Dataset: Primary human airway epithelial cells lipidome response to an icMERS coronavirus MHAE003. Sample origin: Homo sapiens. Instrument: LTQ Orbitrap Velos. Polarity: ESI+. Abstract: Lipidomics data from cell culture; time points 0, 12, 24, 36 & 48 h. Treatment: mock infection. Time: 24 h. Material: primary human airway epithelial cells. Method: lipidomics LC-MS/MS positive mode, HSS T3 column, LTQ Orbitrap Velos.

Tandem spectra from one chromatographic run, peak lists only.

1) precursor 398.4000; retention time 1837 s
99.0804 405 / 183.1741 551 / 355.3764 3669 / 356.3797 562 / 380.3885 10000 / 398.3954 1420

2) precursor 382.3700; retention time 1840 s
224.2555 1321 / 242.2110 9556 / 248.9333 1226 / 256.3175 1731 / 296.7211 1083 / 297.6776 978 / 339.6686 5713 / 345.8724 1163 / 355.4261 10000 / 356.2987 1547

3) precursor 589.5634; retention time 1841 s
306.3787 10000 / 309.3128 591 / 391.4176 1360 / 435.4859 603 / 477.4560 3686 / 489.5164 580 / 501.7150 628 / 504.6049 874 / 526.7009 559 / 527.6909 557 / 529.5005 2811 / 530.2430 734 / 531.5225 3032 / 533.4798 2647 / 543.6966 570 / 544.5887 1732 / 545.6458 725 / 547.4269 561 / 553.4769 1255 / 570.9915 872 / 571.6785 8440 / 572.6807 1943

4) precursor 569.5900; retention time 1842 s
287.1514 2872 / 449.5164 1609 / 484.4973 968 / 488.5681 896 / 493.5750 996 / 495.5925 894 / 505.7256 1120 / 509.5766 1774 / 510.8097 1417 / 511.7007 2698 / 513.2322 6480 / 523.8558 1271 / 524.7442 2111 / 525.6132 1240 / 527.5392 1080 / 533.6384 978 / 537.7302 1466 / 541.2720 1390 / 550.8144 3801 / 551.6972 10000 / 552.6161 5211 / 560.7773 2147

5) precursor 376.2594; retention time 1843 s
291.2461 5551 / 313.3856 3745 / 316.1955 3031 / 320.3693 4338 / 330.7030 4650 / 341.3168 2909 / 359.4287 10000

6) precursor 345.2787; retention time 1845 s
201.2115 10000 / 219.2740 698 / 327.3720 947

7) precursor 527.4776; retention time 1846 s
185.1323 886 / 225.2792 440 / 291.3202 505 / 341.3657 990 / 383.2438 965 / 425.4977 764 / 429.4332 433 / 437.4994 407 / 442.3669 481 / 443.4037 408 / 453.6715 444 / 467.4953 2938 / 471.5338 3569 / 481.1567 920 / 481.7670 505 / 483.5915 688 / 485.3358 420 / 491.6720 806 / 495.5023 512 / 509.5027 10000 / 510.4695 2637 / 519.1232 8378

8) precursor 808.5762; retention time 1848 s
199.1935 6797 / 199.8047 739 / 227.2541 10000 / 228.0178 423 / 459.4692 534 / 487.5111 510 / 749.7383 1390 / 790.9292 820 / 791.7893 5513

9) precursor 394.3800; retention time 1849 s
109.1459 734 / 123.1200 529 / 348.6675 910 / 350.7181 410 / 358.4351 1282 / 366.6769 692 / 377.4388 10000 / 378.2314 578

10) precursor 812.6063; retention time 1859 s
199.2449 10000 / 208.0353 1339 / 228.1237 839 / 331.3508 644 / 359.4395 576 / 605.8013 2054 / 627.8510 1693 / 700.7841 407 / 714.7780 1048 / 725.7809 2463 / 753.8075 557 / 794.8098 1053 / 795.8378 1602

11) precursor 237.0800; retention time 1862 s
195.1011 10000

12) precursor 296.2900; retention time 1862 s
84.0945 618 / 139.1624 4368 / 142.1561 1803 / 155.1751 904 / 180.0504 1171 / 184.1918 5674 / 185.2000 1093 / 196.1927 615 / 208.9514 587 / 212.2624 10000

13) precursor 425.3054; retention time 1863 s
271.3065 10000 / 283.2715 1456 / 299.3471 577 / 303.3528 612 / 313.3654 719 / 323.3308 686 / 327.3534 3201 / 339.3356 1047 / 365.4209 459 / 369.3594 2595 / 407.4641 1691 / 408.4959 715

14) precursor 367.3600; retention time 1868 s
111.1280 509 / 123.1533 692 / 151.1737 884 / 268.3239 710 / 298.3517 507 / 299.2908 2079 / 339.3565 2505 / 349.4330 10000

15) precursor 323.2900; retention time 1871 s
97.1005 421 / 109.1046 816 / 121.0873 493 / 123.0621 879 / 125.0946 501 / 155.1702 428 / 165.1247 565 / 183.2030 602 / 197.2030 532 / 207.2330 594 / 221.2374 411 / 225.2089 504 / 249.2886 470 / 267.2877 967 / 277.3400 1213 / 305.3651 10000

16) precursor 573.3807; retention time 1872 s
202.1714 1866 / 317.3714 614 / 410.4916 1089 / 461.4635 10000 / 475.5004 531 / 485.5655 711 / 499.6946 692 / 509.5748 625 / 510.5421 1113 / 513.5540 1058 / 514.6104 847 / 515.6206 1809 / 516.5951 1614 / 517.5273 2467 / 527.5079 681 / 528.6077 955 / 529.5948 576 / 537.7383 734 / 554.6509 2667 / 555.6361 9073 / 556.5785 1703 / 558.6696 756

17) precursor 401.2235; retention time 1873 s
275.3025 620 / 311.3844 412 / 345.2804 10000 / 346.1645 556 / 384.4499 412

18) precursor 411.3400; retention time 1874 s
155.1920 860 / 156.1739 563 / 225.2399 517 / 287.2719 620 / 299.2860 678 / 309.3534 460 / 337.4126 713 / 354.4221 1011 / 355.4109 10000

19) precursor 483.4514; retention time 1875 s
140.1766 2842 / 213.2506 1969 / 255.2358 612 / 423.4619 748 / 425.4636 555 / 427.3201 4109 / 428.3191 422 / 438.5172 2039 / 464.6586 1063 / 465.5453 4744 / 475.0603 10000

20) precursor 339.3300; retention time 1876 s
109.1397 4807 / 121.0871 1910 / 123.1263 4316 / 137.1603 2991 / 139.1622 1632 / 149.1378 3521 / 153.1518 1516 / 209.1696 1873 / 217.1956 1298 / 237.2921 1450 / 239.2745 1887 / 251.3140 2041 / 254.8495 1642 / 265.3144 3765 / 283.3507 10000 / 304.3478 2959 / 320.3945 3027

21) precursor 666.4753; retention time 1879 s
138.1814 10000 / 153.1758 1556 / 211.0026 3992 / 338.3840 718 / 542.7826 798 / 549.6470 834 / 551.7438 1514 / 565.7820 755 / 581.1517 753 / 581.8462 662 / 590.6809 667 / 603.8704 2749 / 605.7853 842 / 606.8195 2223 / 608.7661 2006 / 609.7848 2510 / 610.7515 1683 / 621.6236 1406 / 631.6872 1725 / 648.0951 2747 / 648.7686 3264 / 649.7239 3420

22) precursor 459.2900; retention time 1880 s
291.0737 465 / 347.1411 2589 / 385.1917 1196 / 402.2270 4198 / 403.1961 8594 / 403.2351 10000 / 441.2545 5304

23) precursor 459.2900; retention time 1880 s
401.4029 1011 / 402.3831 7920 / 403.3242 10000 / 403.9450 485 / 441.4539 1313

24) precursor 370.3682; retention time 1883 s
95.0857 212 / 97.1012 353 / 104.1071 289 / 109.1012 196 / 111.1169 311 / 114.0915 192 / 125.1324 123 / 130.0861 115 / 254.2853 172 / 270.3141 122 / 295.2986 197 / 310.3100 658 / 311.2935 326 / 322.3467 378 / 323.3315 206 / 324.3253 479 / 328.0799 159 / 328.3202 139 / 340.3566 988 / 342.3348 160 / 352.3580 1227 / 370.3731 10000

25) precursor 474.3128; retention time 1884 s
195.1377 2898 / 306.1250 1054 / 325.3097 571 / 362.1877 10000 / 418.2505 4001 / 474.3135 441

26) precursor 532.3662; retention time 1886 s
391.7095 813 / 420.4930 2362 / 447.4439 792 / 448.4646 1149 / 456.8044 843 / 457.4159 9313 / 458.4577 2133 / 459.5415 1674 / 469.5192 2453 / 471.4377 1842 / 472.3870 2018 / 475.5055 2242 / 476.4387 3391 / 486.5015 1288 / 487.4882 5443 / 488.5564 931 / 489.4518 821 / 496.5498 1059 / 497.6087 1920 / 513.6006 5579 / 514.5890 10000 / 515.5182 4960

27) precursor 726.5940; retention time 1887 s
270.3153 10000 / 401.2237 7568 / 457.2863 3262

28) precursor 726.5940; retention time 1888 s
401.3891 1719 / 457.4550 10000

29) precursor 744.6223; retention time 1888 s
98.0965 456 / 100.0757 967 / 156.1383 2054 / 184.0731 3201 / 322.2349 9858 / 323.2379 1809 / 348.2503 1324 / 434.3603 419 / 476.3577 2477 / 477.3640 10000 / 478.3669 994 / 503.3774 668 / 589.4901 3647 / 590.4935 556 / 631.4857 975 / 632.4935 4778 / 744.6204 8433

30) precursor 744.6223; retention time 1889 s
322.3673 1295 / 476.5299 1995 / 477.5412 5791 / 478.5006 510 / 588.7061 663 / 589.7036 2686 / 631.7351 4561 / 632.7020 10000

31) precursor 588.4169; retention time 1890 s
132.1393 5311 / 433.5217 1595 / 434.6563 765 / 457.4842 476 / 475.5532 941 / 476.5812 2432 / 503.3251 658 / 507.6117 544 / 514.7141 516 / 515.7424 1140 / 525.6524 825 / 528.3307 1381 / 529.6194 781 / 530.6201 851 / 531.8477 946 / 532.7003 861 / 542.7046 765 / 543.6227 1069 / 552.7654 492 / 569.8730 1381 / 570.6124 10000 / 571.5830 1728

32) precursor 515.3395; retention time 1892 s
403.2037 1904 / 441.2548 3484 / 459.2651 10000

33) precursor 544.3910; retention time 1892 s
358.4447 655 / 389.4701 418 / 457.4530 10000 / 481.6565 766 / 484.4842 494 / 485.3395 419 / 486.5475 886 / 487.4596 536 / 488.4564 1971 / 498.4867 517 / 499.6696 922 / 516.6948 461 / 525.7909 1283 / 526.6781 3071 / 527.5844 1032 / 528.6144 599

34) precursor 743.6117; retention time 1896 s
322.3640 600 / 476.5373 4187 / 477.5163 936 / 544.6083 1090 / 545.6329 745 / 588.7069 1434 / 589.6724 690 / 630.7178 4194 / 631.6740 10000 / 632.4819 475

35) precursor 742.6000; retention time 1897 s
98.0965 2118 / 140.1069 2510 / 156.1383 584 / 184.0732 831 / 286.3100 625 / 320.2188 666 / 322.2350 9004 / 346.2347 1028 / 348.2506 691 / 388.2816 1854 / 390.2977 2430 / 402.2976 1207 / 460.3641 881 / 476.3577 10000 / 477.3653 648 / 501.3654 2112 / 527.4175 1213 / 543.4133 785 / 544.4199 5347 / 588.4829 2445 / 630.4803 5947 / 742.6061 3965

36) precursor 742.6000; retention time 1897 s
460.5435 410 / 476.5679 1024 / 477.5605 783 / 544.6280 2727 / 588.7107 613 / 630.6917 10000 / 656.7816 790

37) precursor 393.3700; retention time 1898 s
109.1195 489 / 151.1732 426 / 169.1561 988 / 281.2954 10000 / 282.0628 493 / 335.4131 1060 / 376.3756 8394

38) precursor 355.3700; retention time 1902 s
103.1167 2947 / 123.0844 655 / 173.1522 1170 / 176.1424 1428 / 201.0590 1135 / 212.9912 663 / 243.2629 2820 / 255.3211 1030 / 267.1978 2441 / 268.0701 873 / 270.2914 715 / 271.2987 2852 / 280.7497 947 / 282.3458 1178 / 292.2848 1049 / 297.3657 1738 / 299.3545 10000 / 300.2992 784 / 313.3513 886 / 320.2599 783 / 336.7595 2563 / 338.4117 4783

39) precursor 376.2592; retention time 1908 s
221.2708 2124 / 247.7395 1972 / 293.3493 8918 / 316.3687 8087 / 330.3391 3625 / 359.4022 10000

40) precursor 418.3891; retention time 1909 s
113.0733 2478 / 125.1660 489 / 131.1055 10000 / 132.1037 600 / 362.4432 3955 / 373.4515 413 / 400.4797 2737 / 401.4254 639

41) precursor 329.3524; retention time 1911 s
125.1519 425 / 135.1294 1261 / 137.1809 431 / 149.1823 1295 / 175.1550 1362 / 187.2025 724 / 189.1766 2255 / 195.1752 580 / 203.1967 4817 / 204.0813 649 / 231.2760 1179 / 251.2029 1498 / 253.1200 2030 / 259.3167 2401 / 269.3174 1853 / 270.2862 432 / 272.3256 906 / 273.3033 3630 / 285.3435 2957 / 301.3379 2202 / 311.3436 10000 / 313.0479 1393

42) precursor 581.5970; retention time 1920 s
299.0922 10000 / 525.3385 519 / 563.0412 404 / 563.7180 786 / 564.7570 455

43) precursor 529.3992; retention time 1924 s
171.1751 412 / 397.3825 437 / 405.7817 411 / 407.3750 930 / 409.4074 431 / 439.4465 571 / 468.8886 613 / 471.5236 1498 / 473.3940 5847 / 483.5012 402 / 484.6516 803 / 487.5879 914 / 493.5986 1017 / 494.5422 447 / 497.6790 673 / 501.7218 418 / 510.7351 1868 / 511.5849 10000 / 512.5643 2718

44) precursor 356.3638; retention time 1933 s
109.1255 1044 / 113.1333 1156 / 115.1553 3093 / 149.1525 4270 / 175.1914 2075 / 257.2224 1663 / 268.3163 1538 / 269.3011 3513 / 297.3546 7505 / 298.6832 6187 / 301.3361 6313 / 302.0663 1296 / 325.3573 1366 / 328.4032 2708 / 335.8910 1003 / 338.7237 10000

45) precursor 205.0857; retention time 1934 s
107.1257 471 / 109.0816 1647 / 115.0928 436 / 116.0109 517 / 135.1701 4480 / 149.0766 10000 / 163.9589 506 / 175.1129 404 / 177.1186 2598 / 187.2354 6279

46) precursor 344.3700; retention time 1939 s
109.1260 488 / 187.1580 1100 / 201.2195 1832 / 205.2158 928 / 217.2628 870 / 218.2232 411 / 219.1974 460 / 243.2232 10000 / 244.1305 516 / 263.3022 402 / 283.2390 439 / 284.2110 400 / 302.2896 742 / 327.3172 4753

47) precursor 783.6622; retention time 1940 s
457.5067 828 / 595.6555 532 / 600.6132 1866 / 642.6545 411 / 670.8606 741 / 671.7723 1680 / 685.7555 419 / 706.6901 662 / 707.6914 500 / 709.0315 480 / 709.8770 465 / 723.6879 2394 / 724.7147 10000 / 725.7457 2018 / 727.8738 429 / 738.8546 506 / 739.8429 677 / 747.6984 628 / 749.7588 439 / 751.9679 487 / 765.7673 4263 / 766.6743 793

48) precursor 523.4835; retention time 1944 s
449.5474 719 / 465.5604 4807 / 466.7827 458 / 467.5037 896 / 476.6709 426 / 505.5614 8301 / 506.6133 10000

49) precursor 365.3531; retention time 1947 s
123.0933 6523 / 163.2072 4326 / 167.1404 2228 / 179.1706 4636 / 189.2258 2812 / 191.0947 4426 / 205.2542 2520 / 213.1980 1909 / 225.2292 3640 / 231.2890 3064 / 241.2260 1818 / 263.3219 3279 / 269.3315 1909 / 291.3319 2659 / 293.3441 1937 / 308.3024 3472 / 309.3534 10000 / 320.7025 1924 / 333.3875 2255 / 348.3064 2406 / 350.4235 6436

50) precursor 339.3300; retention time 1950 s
81.1088 4070 / 85.0098 2371 / 97.1362 5576 / 109.1399 10000 / 111.1198 4844 / 123.1438 7690 / 127.1094 2401 / 135.1283 4358 / 137.1629 5869 / 139.1786 1576 / 149.1881 4504 / 179.2087 3347 / 181.1839 1876 / 213.1447 2510 / 227.2559 3557 / 255.2849 4600 / 322.3518 8105

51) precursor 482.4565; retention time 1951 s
396.8098 805 / 398.3673 426 / 404.4610 433 / 405.8062 525 / 408.4819 2566 / 418.7601 444 / 419.6613 882 / 423.7533 823 / 426.4550 725 / 427.4137 972 / 437.5117 6440 / 440.6924 433 / 447.5041 2018 / 463.6832 1891 / 465.5430 10000

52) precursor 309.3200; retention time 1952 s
71.1023 1896 / 97.1224 3838 / 99.1193 1685 / 109.1491 10000 / 113.1186 1247 / 123.1525 8237 / 127.1554 615 / 135.1646 593 / 137.1755 5386 / 138.1735 685 / 139.1523 1918 / 141.1761 921 / 149.1617 775 / 151.1226 6631 / 151.8768 749 / 169.2112 812 / 177.1127 593 / 193.1867 3462 / 237.2668 662 / 273.3415 3513

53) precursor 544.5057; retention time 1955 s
185.0489 1507 / 371.2859 1230 / 406.4591 3755 / 433.6857 4028 / 457.4363 1291 / 460.5417 994 / 486.5125 2311 / 488.4536 6209 / 489.1353 1151 / 499.5649 2130 / 508.6824 4725 / 509.5798 1871 / 525.7119 1714 / 526.6608 10000 / 527.5501 3825

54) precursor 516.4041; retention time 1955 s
345.3426 856 / 389.4486 1448 / 393.4115 521 / 404.4808 2489 / 453.4218 1428 / 456.3209 1123 / 457.4896 665 / 459.4475 2197 / 460.3798 4028 / 471.4184 10000 / 484.5793 598 / 497.6572 1171 / 498.5683 5571 / 499.5117 1930

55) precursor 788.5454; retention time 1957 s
184.1554 1432 / 603.7474 10000 / 674.6715 665 / 675.7606 481 / 676.6681 637 / 754.8746 741 / 770.1624 561 / 770.8970 2808 / 771.8820 479

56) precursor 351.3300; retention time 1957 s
109.1400 10000 / 125.1284 5225 / 127.1655 2373 / 155.1825 7861 / 177.2142 2800 / 179.2157 4160 / 225.2596 8735 / 249.1924 6548 / 263.3286 3479 / 294.3441 2988 / 332.8299 4951

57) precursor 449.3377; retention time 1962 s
123.0956 554 / 389.4449 1081 / 391.4607 2465 / 393.3477 3093 / 413.4929 1016 / 417.4886 400 / 421.5156 870 / 430.5228 1287 / 431.5043 10000 / 432.3709 780

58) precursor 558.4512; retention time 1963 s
372.3901 630 / 445.8971 585 / 468.5122 568 / 487.8224 616 / 495.5252 2754 / 497.5977 1316 / 498.4939 1690 / 499.5575 982 / 500.6091 1623 / 501.5404 1726 / 502.4958 2551 / 503.3073 569 / 512.7867 692 / 514.7164 569 / 515.5482 725 / 522.7541 1294 / 523.5743 1868 / 526.6043 627 / 530.7086 667 / 539.7480 4613 / 540.6463 10000 / 541.5460 6899

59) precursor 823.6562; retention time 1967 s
423.4787 10000 / 805.9028 1332

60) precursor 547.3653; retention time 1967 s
435.5303 508 / 473.5744 511 / 487.5578 1237 / 490.5982 854 / 491.5821 1666 / 503.6965 589 / 511.6943 893 / 514.6797 1540 / 515.7545 1946 / 528.7260 3188 / 529.6646 10000 / 530.6287 2158

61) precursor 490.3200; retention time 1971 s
223.9774 427 / 321.1248 1656 / 322.1284 2366 / 377.1875 3503 / 378.1905 10000 / 434.2533 1744

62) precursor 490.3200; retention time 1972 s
378.3396 707 / 433.4036 2722 / 434.3818 10000 / 435.0474 507 / 472.5786 462 / 473.4903 1770

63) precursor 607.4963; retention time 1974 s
323.3531 10000 / 324.0059 1130
